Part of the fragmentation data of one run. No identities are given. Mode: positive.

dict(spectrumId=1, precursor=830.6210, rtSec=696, mz=np.array([830.613,565.175,519.298,503.205,414.317,273.210,273.190,225.101,215.172,215.161,175.126,158.139,157.124,117.097,115.080,101.104,99.083,59.053]), I=np.array([67,12,12,12,19,18,13,15,19,20,11,13,100,13,20,23,14,12]))

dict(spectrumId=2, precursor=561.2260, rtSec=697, mz=np.array([543.454,533.008,524.284,521.332,521.284,479.151,476.269,456.345,438.211,433.995,398.357,343.061,254.153,242.173,235.076,209.114,192.863,162.138]), I=np.array([44,40,48,63,100,54,71,62,59,51,41,40,59,49,60,40,52,62]))

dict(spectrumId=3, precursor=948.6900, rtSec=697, mz=np.array([948.695,889.988,840.500,812.361,744.118,728.869,634.015,620.393,581.448,426.325,391.151,368.285,275.186,235.197,217.148,159.100,101.061,101.054]), I=np.array([100,6,6,5,6,5,6,8,15,7,6,7,16,6,14,9,69,18]))

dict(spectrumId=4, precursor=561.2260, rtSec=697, mz=np.array([558.252,534.302,502.411,494.278,478.960,478.156,469.265,449.363,434.788,378.316,299.156,240.865,227.027,207.070,206.111,194.115,159.119,109.109]), I=np.array([54,66,48,48,98,52,56,52,100,50,48,46,52,54,74,60,46,82]))

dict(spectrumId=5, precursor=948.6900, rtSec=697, mz=np.array([948.687,943.802,930.717,921.542,908.973,869.596,685.399,671.234,651.334,504.606,407.314,275.184,217.145,175.139,159.104,102.067,101.065,101.057]), I=np.array([100,8,4,3,3,6,4,4,3,6,3,11,20,5,12,3,7,16]))

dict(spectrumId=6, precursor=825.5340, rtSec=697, mz=np.array([812.749,807.919,792.421,768.476,754.473,733.935,712.447,582.626,553.739,552.969,551.500,544.531,527.349,339.095,302.177,231.162,211.128,162.080]), I=np.array([51,53,47,94,49,45,100,57,47,47,47,51,77,45,55,47,51,43]))

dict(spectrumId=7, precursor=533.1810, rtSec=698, mz=np.array([516.793,505.358,493.328,492.335,492.301,451.072,436.316,422.182,411.107,375.209,324.766,259.143,259.118,256.176,247.068,235.210,221.131,99.044]), I=np.array([27,26,100,26,28,26,36,31,29,38,32,28,29,32,43,32,28,24]))

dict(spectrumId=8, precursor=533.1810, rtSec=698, mz=np.array([488.399,487.470,470.856,469.232,448.306,419.251,418.330,393.348,393.226,381.115,375.205,315.816,263.160,180.992,171.073,171.059,143.080,117.031]), I=np.array([48,47,100,75,57,55,55,42,55,92,92,42,52,47,43,62,93,68]))

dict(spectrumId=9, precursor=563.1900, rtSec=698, mz=np.array([545.551,532.604,523.697,461.343,443.318,438.232,432.293,377.224,348.214,314.041,313.180,303.067,299.147,257.259,210.150,187.094,176.040,101.068]), I=np.array([77,70,75,88,77,62,62,82,60,60,77,82,92,60,75,100,100,65]))

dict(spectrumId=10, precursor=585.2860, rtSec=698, mz=np.array([561.986,555.902,555.843,549.372,528.412,485.188,447.408,437.215,385.176,381.238,343.941,281.199,271.988,228.024,128.070,117.059,115.083,89.063]), I=np.array([87,30,46,32,54,30,49,55,37,71,100,33,33,45,38,67,36,38]))

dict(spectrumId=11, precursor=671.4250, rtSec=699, mz=np.array([653.396,632.219,625.444,621.729,621.443,620.878,585.345,584.259,538.420,462.360,413.326,395.242,307.195,263.857,247.141,133.089,95.090,89.061]), I=np.array([70,44,54,51,56,42,49,83,41,71,56,47,59,47,49,100,58,64]))

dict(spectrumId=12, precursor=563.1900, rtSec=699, mz=np.array([548.358,530.581,528.356,521.790,521.369,499.314,495.817,471.243,448.101,441.811,441.792,365.192,299.036,284.304,247.117,245.050,210.154,139.917]), I=np.array([31,49,35,36,31,33,47,36,97,96,63,35,33,36,100,32,61,35]))

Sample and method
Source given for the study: cover crops
Preparation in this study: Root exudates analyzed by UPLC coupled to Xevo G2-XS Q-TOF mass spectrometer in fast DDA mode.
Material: root exudate
Study: CoverCrop RootExudates LCMS/MS DDA
